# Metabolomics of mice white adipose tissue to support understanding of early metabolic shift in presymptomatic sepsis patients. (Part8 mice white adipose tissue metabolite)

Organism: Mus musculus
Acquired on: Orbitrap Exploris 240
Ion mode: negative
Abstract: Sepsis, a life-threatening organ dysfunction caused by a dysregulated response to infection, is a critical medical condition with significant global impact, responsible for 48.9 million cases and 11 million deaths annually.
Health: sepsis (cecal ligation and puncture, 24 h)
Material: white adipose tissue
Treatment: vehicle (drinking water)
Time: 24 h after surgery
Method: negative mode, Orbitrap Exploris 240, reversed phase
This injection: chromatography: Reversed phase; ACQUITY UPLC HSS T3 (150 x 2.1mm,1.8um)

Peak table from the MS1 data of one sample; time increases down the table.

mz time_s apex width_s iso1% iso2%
280.952 420 8.8e4 3 - -
127.076 420 7.8e4 3 - -
318.192 420 6.5e4 3 - -
196.025 420 6.1e4 3 - -
415.235 421 1.1e5 2 - -
199.043 421 7.9e4 3 - -
390.907 421 4.3e4 27 - -
163.040 421 4.1e4 4 - -
378.217 421 3.7e4 8 - -
405.236 421 3.3e4 8 - -
180.989 422 1.4e5 5 - -
146.966 422 6.0e4 54 - -
443.288 422 4.9e4 3 - -
123.902 422 8.6e4 21 - -
137.024 422 5.2e4 4 - -
374.212 423 1.1e5 3 - -
488.205 423 4.8e4 3 - -
133.907 423 4.4e4 13 - -
241.054 423 4.1e4 3 - -
312.851 423 3.8e4 15 - -
334.036 424 7.1e4 3 - -
157.087 424 5.3e4 4 - -
324.007 424 3.6e4 3 - -
487.306 424 6.7e4 3 - -
514.325 424 5.7e4 3 - -
201.113 424 4.0e4 3 - -
182.989 425 8.7e4 7 - -
285.080 425 7.1e4 3 - -
217.108 425 6.5e4 3 - -
497.335 425 3.8e4 3 - -
364.188 425 3.4e4 3 - -
255.088 426 8.1e4 3 - -
304.025 426 3.2e4 3 - -
230.986 426 1.1e5 3 - -
825.419 426 8.3e4 3 95 -
102.934 426 4.6e4 3 - -
294.982 426 4.5e4 3 - -
257.103 426 3.5e4 3 - -
711.441 427 1.2e5 3 - -
656.295 428 6.1e4 3 - -
